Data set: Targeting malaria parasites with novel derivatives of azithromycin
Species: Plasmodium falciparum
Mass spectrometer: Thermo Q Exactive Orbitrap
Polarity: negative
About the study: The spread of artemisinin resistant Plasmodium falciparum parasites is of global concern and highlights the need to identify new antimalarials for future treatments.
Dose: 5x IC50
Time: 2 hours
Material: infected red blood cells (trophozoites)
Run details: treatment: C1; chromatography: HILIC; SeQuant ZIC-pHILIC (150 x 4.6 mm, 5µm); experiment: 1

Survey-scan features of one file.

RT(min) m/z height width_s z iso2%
3.91 239.129 4.2e5 9 - -
3.91 722.513 3.0e5 25 - -
3.93 283.264 6.9e7 36 1 2
3.93 714.509 3.0e6 50 1 -
3.93 716.522 2.9e6 60 1 12
3.93 357.301 2.9e6 21 1 -
3.93 738.508 2.3e6 52 - -
3.93 792.540 1.9e6 49 1 -
3.93 255.255 8.6e5 17 - -
3.93 816.539 6.3e5 26 - -
3.93 754.502 5.4e5 23 - -
3.93 388.156 5.4e5 9 - -
3.93 767.541 4.5e5 53 - -
3.93 834.591 4.3e5 36 - -
3.93 347.280 3.7e5 5 - -
3.93 225.186 3.3e5 12 - -
3.94 740.521 1.6e6 53 1 -
3.94 712.492 8.9e5 45 - -
3.94 401.291 7.6e5 22 - -
3.94 743.544 7.3e5 56 - -
3.94 737.496 6.1e5 27 - -
3.94 299.259 5.2e5 24 - -
3.94 221.082 3.8e5 50 - -
3.94 211.170 3.7e5 14 - -
3.94 687.579 3.2e5 9 - -
3.96 199.170 1.2e6 21 - -
3.96 403.307 8.6e5 21 - -
3.96 255.189 5.4e5 4 - -
3.96 390.286 3.4e5 18 - -
3.97 806.557 6.2e5 40 - -
3.97 283.238 3.6e5 34 - -
3.99 375.275 1.7e6 17 1 -
3.99 197.155 3.3e5 14 - -
4.00 255.233 1.8e8 32 1 2
4.02 185.155 3.7e5 13 - -
4.02 347.280 3.3e5 5 - -
4.03 227.202 6.6e6 23 1 -
4.03 329.270 5.1e6 31 1 -
4.03 171.139 1.4e6 22 1 -
4.03 255.182 6.8e5 5 - -
4.03 255.277 6.3e5 8 - -
4.03 255.197 6.1e5 23 - -
4.03 823.581 4.0e5 46 - -
4.05 373.260 1.3e6 22 1 -
4.05 795.563 4.6e5 42 1 -
4.07 688.492 5.3e5 55 - -
4.07 597.306 4.2e5 15 - -
4.07 373.296 3.0e5 14 - -
4.08 763.563 1.5e6 29 - -
4.08 599.320 8.7e5 15 1 -
4.08 255.188 6.1e5 10 - -
4.08 265.109 5.2e5 12 - -
4.08 522.284 3.5e5 12 - -
4.10 157.123 6.7e6 11 1 -
4.10 183.139 7.5e5 15 - -
4.10 385.166 5.1e5 15 - -
4.17 542.389 5.4e5 37 - -
4.19 844.619 2.3e6 32 - -
4.22 541.386 1.3e6 38 - -
4.25 143.108 3.6e6 19 1 -
4.25 845.612 5.7e5 35 - -
4.28 843.609 4.9e6 37 - -
4.28 668.486 1.1e6 37 1 -
4.31 414.286 3.0e5 29 - -
4.35 584.357 9.2e5 18 1 -
4.35 582.342 6.5e5 18 - -
4.38 155.108 5.1e5 17 - -
4.40 478.294 3.5e5 15 1 -
4.42 556.326 9.7e5 17 1 -
4.43 904.553 3.5e5 65 - -
4.45 452.280 5.3e5 16 1 -
4.45 255.277 3.2e5 10 - -
4.49 129.092 1.7e6 8 1 -
4.55 713.474 9.2e5 20 - -
4.60 237.125 5.6e5 14 1 -
4.63 677.497 2.2e6 10 1 12
4.64 739.500 2.6e6 12 1 15
4.66 487.306 5.7e6 16 1 33
4.66 115.076 2.4e6 6 1 -
4.66 407.280 6.0e5 6 1 -
4.67 451.329 1.6e7 6 1 4
4.67 513.330 1.2e7 6 - -
4.67 514.328 6.5e6 7 1 5
4.67 634.321 2.0e6 5 1 7
4.67 229.156 1.9e6 6 1 -
4.67 316.657 9.8e5 5 2 -
4.67 431.251 5.2e5 5 1 -
4.67 298.190 4.2e5 4 - -
4.69 225.161 1.6e7 12 1 1
4.69 528.268 5.8e6 5 1 6
4.69 391.209 6.3e5 5 - -
4.69 454.231 5.9e5 4 - -
4.69 498.257 5.4e5 4 1 -
4.69 215.140 4.2e5 7 - -
4.69 272.162 3.9e5 4 - -
4.69 547.733 3.8e5 4 2 -
4.69 286.178 3.5e5 6 - -
4.69 597.387 3.3e5 4 - -
4.71 474.236 2.3e6 6 1 5
4.71 371.219 1.5e6 5 1 -
4.71 236.615 6.1e5 5 2 -
4.71 185.106 3.0e5 6 - -
4.72 100.986 1.6e6 7 - -
4.74 165.019 5.7e5 31 - -
4.81 100.986 2.0e6 9 - -
4.83 169.098 3.0e5 48 - -
4.86 164.035 5.9e5 56 - -
5.05 100.986 2.2e6 10 - -
5.14 100.986 2.3e6 6 - -
5.29 100.986 2.6e6 9 - -
5.61 100.986 3.3e6 19 - -
5.67 100.986 3.4e6 11 - -
5.77 528.268 3.4e5 6 1 -
5.97 100.986 3.6e6 15 - -
6.28 353.049 5.3e5 16 - -
6.33 100.986 3.7e6 5 - -
6.33 121.030 2.0e6 5 1 -
6.35 528.268 6.9e5 6 1 -
6.35 474.236 3.6e5 7 1 -
6.42 208.065 3.6e6 10 1 5
6.48 100.986 3.7e6 14 - -
6.73 824.726 9.4e5 115 - -
6.73 718.761 4.6e5 109 - -
6.82 347.886 1.8e6 119 - -
6.90 367.882 1.3e6 119 - -
6.92 400.868 3.9e6 124 - -
6.92 440.860 1.1e6 125 - -
6.92 378.886 4.2e5 130 - -
6.97 930.690 4.8e5 112 - -
6.98 506.832 1.1e6 127 - -
6.98 484.850 5.6e5 129 - -
7.12 334.896 2.5e6 131 - -
7.12 312.914 1.3e6 130 1 -
7.13 294.904 2.8e6 125 1 -
7.13 612.797 1.2e6 122 - -
7.17 546.823 4.0e5 128 - -
7.36 154.087 4.0e5 14 1 -
7.39 221.082 5.1e5 43 - -
7.41 293.176 1.4e6 51 1 -
7.41 193.051 1.2e6 9 - -
7.41 115.076 9.9e5 8 1 -
7.41 253.218 3.6e5 32 - -
7.41 91.022 3.2e5 8 - -
7.43 237.125 1.0e6 15 1 -
7.43 171.066 5.7e5 6 - -
7.43 143.108 3.3e5 33 - -
7.44 116.935 3.7e5 7 - -
7.44 579.276 3.6e5 8 - -
7.44 517.274 3.4e5 5 - -
7.46 451.329 6.3e7 6 1 4
7.46 513.329 4.5e7 6 1 7
7.46 473.311 4.8e6 6 1 5
7.46 535.312 2.2e6 6 1 -
7.46 495.293 1.2e6 6 1 -
7.46 391.285 1.2e6 7 1 -
7.46 557.294 7.8e5 7 1 -
7.46 147.042 5.8e5 4 - -
7.46 114.936 5.6e5 11 - -
7.47 225.161 8.8e7 6 1 1
7.47 739.498 2.5e7 6 1 11
7.47 677.497 2.2e7 6 1 10
7.47 761.480 2.7e6 6 1 12
7.47 527.345 2.3e6 6 1 4
7.47 487.306 2.1e6 8 1 34
7.47 699.479 2.1e6 6 1 -
7.47 753.514 1.0e6 6 1 -
7.47 271.167 6.4e5 5 - -
7.47 783.462 6.1e5 6 1 -
7.47 229.156 6.1e5 5 - -
7.47 597.309 5.6e5 6 - -
7.47 845.462 4.9e5 6 1 -
7.47 288.156 4.5e5 6 - -
7.47 157.051 4.0e5 6 - -
7.47 287.161 3.8e5 6 - -
7.47 619.294 3.8e5 8 - -
7.47 159.103 3.2e5 6 - -
7.47 261.137 3.2e5 6 - -
7.49 121.030 1.7e7 4 1 -
7.49 353.049 1.6e7 5 1 5
7.49 224.166 1.1e6 4 - -
7.49 101.061 1.1e6 4 - -
7.49 371.060 1.0e6 3 - -
7.49 231.135 9.9e5 4 - -
7.49 599.320 7.4e5 5 1 -
7.49 233.103 6.7e5 4 - -
7.49 411.275 5.2e5 4 - -
7.49 525.235 4.6e5 4 - -
7.49 407.280 4.4e5 3 - -
7.49 391.209 4.4e5 4 - -
7.49 215.140 4.4e5 3 - -
7.49 498.258 4.1e5 3 - -
7.49 143.071 4.1e5 4 - -
7.49 283.119 3.7e5 4 - -
7.49 226.108 3.4e5 4 - -
7.49 965.665 3.4e5 5 1 -
7.49 251.104 3.3e5 6 - -
7.49 265.120 3.0e5 3 - -
7.50 208.065 2.3e7 4 1 4
7.50 660.401 1.5e7 4 1 11
7.50 528.268 1.0e7 4 1 -
